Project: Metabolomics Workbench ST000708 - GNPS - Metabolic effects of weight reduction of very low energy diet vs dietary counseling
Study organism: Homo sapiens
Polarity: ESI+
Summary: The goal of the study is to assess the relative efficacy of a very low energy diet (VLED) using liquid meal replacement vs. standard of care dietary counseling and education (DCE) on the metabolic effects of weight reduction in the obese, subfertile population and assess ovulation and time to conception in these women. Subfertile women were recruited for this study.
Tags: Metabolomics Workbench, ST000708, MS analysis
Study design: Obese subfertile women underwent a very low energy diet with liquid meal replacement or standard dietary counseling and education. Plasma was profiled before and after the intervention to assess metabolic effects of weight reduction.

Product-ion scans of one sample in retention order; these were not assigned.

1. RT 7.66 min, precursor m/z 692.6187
{"peak_list": [[83.086, 5], [100.113, 30], [319.200, 12], [376.210, 3], [439.203, 7], [495.242, 7], [495.263, 24], [495.292, 2], [551.324, 11], [551.344, 14], [577.505, 31], [577.532, 22], [607.394, 13], [632.479, 6], [674.648, 6], [692.620, 100]]}

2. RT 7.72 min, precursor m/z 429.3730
{"peak_list": [[163.111, 3], [165.090, 28], [165.106, 10], [175.109, 8], [191.110, 7], [205.126, 3], [219.137, 2], [224.074, 2], [327.097, 4], [356.215, 2], [383.338, 10], [412.167, 4], [429.369, 100]]}

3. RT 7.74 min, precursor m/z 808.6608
{"peak_list": [[125.099, 5], [146.980, 5], [227.124, 23], [361.268, 4], [362.280, 7], [416.338, 4], [491.371, 10], [509.378, 67], [509.410, 6], [511.390, 8], [603.525, 33], [603.564, 7], [667.594, 42], [667.614, 10], [749.507, 23], [749.555, 4], [754.152, 4], [773.576, 4], [773.608, 15], [773.635, 29], [791.615, 18], [808.658, 100]]}

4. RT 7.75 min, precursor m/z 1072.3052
{"peak_list": [[147.067, 1], [221.082, 1], [223.058, 1], [266.995, 1], [281.051, 4], [297.084, 1], [341.014, 3], [355.071, 13], [371.100, 12], [415.043, 1], [429.087, 8], [445.124, 8], [503.101, 4], [519.125, 1], [519.149, 1], [577.125, 1], [1012.548, 1], [1021.236, 2], [1037.263, 9], [1072.299, 100]]}

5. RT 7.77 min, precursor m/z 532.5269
{"peak_list": [[89.006, 5], [115.021, 5], [143.015, 29], [151.096, 13], [329.214, 35], [347.223, 6], [515.344, 6], [515.412, 100], [532.530, 36]]}

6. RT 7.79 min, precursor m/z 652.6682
{"peak_list": [[88.112, 13], [88.126, 2], [509.816, 2], [652.665, 100]]}

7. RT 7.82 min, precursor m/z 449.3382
{"peak_list": [[59.063, 60], [449.340, 100]]}

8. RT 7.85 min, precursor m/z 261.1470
{"peak_list": [[54.986, 6], [98.975, 100], [99.978, 30], [140.002, 32], [140.016, 5], [140.965, 10], [141.000, 10], [141.037, 18], [159.029, 23], [159.993, 23], [160.027, 5], [160.040, 5], [200.969, 11], [201.062, 17]]}

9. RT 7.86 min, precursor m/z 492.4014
{"peak_list": [[102.128, 100], [251.041, 5], [307.109, 7], [363.174, 21], [419.235, 10], [475.295, 20], [492.404, 51]]}

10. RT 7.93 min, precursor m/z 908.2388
{"peak_list": [[223.062, 1], [266.999, 3], [281.052, 5], [297.081, 2], [341.017, 5], [355.068, 17], [371.098, 15], [429.087, 8], [445.119, 12], [503.094, 2], [519.118, 1], [519.139, 1], [521.099, 1], [640.591, 2], [764.587, 2], [823.660, 9], [908.231, 100]]}

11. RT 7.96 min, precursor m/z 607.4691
{"peak_list": [[224.056, 2], [337.184, 1], [439.194, 2], [495.283, 2], [505.398, 1], [547.473, 2], [551.304, 1], [607.467, 100]]}

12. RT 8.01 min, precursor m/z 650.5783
{"peak_list": [[88.111, 8], [177.058, 5], [264.265, 5], [264.275, 6], [321.229, 5], [327.292, 10], [337.272, 57], [337.295, 8], [339.289, 11], [351.285, 15], [353.257, 8], [353.301, 40], [353.328, 11], [363.282, 14], [435.380, 4], [563.393, 43], [615.527, 100], [615.550, 45], [632.627, 14], [632.665, 8], [633.537, 27]]}

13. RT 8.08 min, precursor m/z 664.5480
{"peak_list": [[203.179, 7], [204.182, 5], [269.224, 7], [270.230, 13], [271.234, 6], [287.236, 14], [288.236, 20], [289.242, 9], [341.303, 62], [342.305, 100], [343.310, 57], [361.268, 7], [362.277, 23], [363.277, 12], [365.268, 7], [495.250, 6], [496.272, 5], [552.335, 7], [629.535, 43], [647.545, 63], [647.589, 5]]}

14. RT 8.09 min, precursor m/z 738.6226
{"peak_list": [[339.304, 3], [439.322, 5], [439.338, 6], [463.880, 1], [465.321, 2], [465.359, 23], [467.370, 10], [467.400, 2], [479.373, 4], [493.374, 5], [493.390, 4], [523.482, 2], [549.470, 3], [549.501, 7], [551.489, 2], [563.515, 4], [577.489, 3], [577.516, 4], [580.540, 2], [665.459, 2], [703.567, 8], [738.616, 100]]}

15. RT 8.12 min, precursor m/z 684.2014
{"peak_list": [[147.065, 2], [207.031, 3], [221.083, 6], [266.996, 3], [281.049, 4], [295.101, 2], [341.017, 23], [355.068, 14], [400.985, 3], [429.087, 32], [684.200, 100]]}

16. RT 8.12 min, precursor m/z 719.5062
{"peak_list": [[74.097, 4], [280.264, 9], [319.191, 52], [321.209, 42], [375.222, 15], [377.234, 6], [602.585, 63], [604.516, 9], [604.560, 15], [659.488, 100], [659.522, 6]]}

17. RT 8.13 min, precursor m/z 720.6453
{"peak_list": [[100.113, 24], [263.261, 1], [319.191, 2], [320.204, 2], [321.210, 3], [322.213, 1], [579.527, 11], [602.597, 2], [603.584, 9], [605.552, 2], [621.610, 1], [660.495, 11], [720.642, 100]]}

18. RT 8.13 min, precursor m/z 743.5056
{"peak_list": [[184.070, 21], [219.172, 5], [307.117, 21], [343.192, 45], [399.219, 23], [469.354, 4], [470.349, 8], [525.300, 5], [602.547, 3], [631.319, 7], [642.589, 4], [683.488, 54], [687.375, 7], [726.508, 9], [741.182, 7], [743.505, 100]]}

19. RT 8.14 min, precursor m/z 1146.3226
{"peak_list": [[223.047, 2], [266.998, 3], [281.051, 4], [295.103, 1], [341.009, 4], [355.067, 15], [371.100, 12], [429.088, 9], [429.104, 2], [445.120, 7], [503.097, 2], [519.140, 1], [577.122, 2], [835.172, 4], [835.213, 2], [835.646, 1], [835.676, 9], [836.183, 7], [889.225, 2], [1068.109, 1], [1111.285, 14], [1146.326, 100]]}

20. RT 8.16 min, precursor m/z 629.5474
{"peak_list": [[81.072, 1], [159.118, 4], [173.138, 1], [201.164, 2], [253.276, 1], [262.252, 12], [263.254, 9], [264.265, 11], [264.279, 4], [264.300, 1], [265.272, 7], [269.232, 3], [280.258, 3], [295.242, 1], [313.244, 1], [313.262, 4], [594.546, 2], [611.524, 4], [611.548, 5], [611.584, 11], [629.549, 100]]}

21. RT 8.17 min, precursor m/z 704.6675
{"peak_list": [[59.063, 9], [100.115, 2], [300.219, 3], [628.614, 10], [704.660, 100]]}

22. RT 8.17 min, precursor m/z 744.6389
{"peak_list": [[100.120, 7], [184.073, 28], [185.081, 10], [428.324, 15], [430.336, 18], [603.498, 4], [603.531, 65], [603.560, 9], [629.572, 31], [643.525, 100], [643.576, 14], [709.504, 12], [744.648, 86]]}

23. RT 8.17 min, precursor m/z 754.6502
{"peak_list": [[184.070, 6], [313.269, 20], [363.290, 15], [455.369, 37], [455.395, 12], [481.377, 39], [481.403, 24], [551.489, 7], [577.515, 51], [669.574, 22], [669.609, 7], [719.607, 92], [719.642, 37], [737.610, 25], [737.639, 17], [737.675, 4], [754.652, 100]]}

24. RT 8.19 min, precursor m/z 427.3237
{"peak_list": [[88.114, 3], [184.074, 6], [222.022, 6], [418.325, 29], [418.339, 4], [427.329, 100]]}

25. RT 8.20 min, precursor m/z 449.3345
{"peak_list": [[59.063, 65], [350.336, 6], [419.332, 4], [449.337, 100]]}

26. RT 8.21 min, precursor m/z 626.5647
{"peak_list": [[313.273, 15], [327.288, 28], [339.285, 30], [353.304, 14], [591.536, 100], [626.571, 47]]}

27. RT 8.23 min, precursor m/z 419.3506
{"peak_list": [[57.072, 10], [85.104, 10], [107.050, 100], [107.072, 5], [127.149, 13], [149.024, 90], [149.058, 54], [149.076, 10], [167.038, 24], [167.070, 22], [275.169, 13], [298.949, 12], [359.035, 7]]}

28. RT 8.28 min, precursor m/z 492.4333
{"peak_list": [[102.128, 100], [149.058, 6], [363.171, 14], [419.233, 9], [419.352, 9], [475.298, 17], [475.416, 8]]}

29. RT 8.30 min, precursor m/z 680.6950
{"peak_list": [[495.266, 19], [551.320, 29], [607.385, 33], [663.451, 100], [680.695, 13]]}

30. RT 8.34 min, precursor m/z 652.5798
{"peak_list": [[339.290, 35], [351.297, 4], [353.304, 33], [592.466, 5], [617.550, 100], [635.545, 8]]}
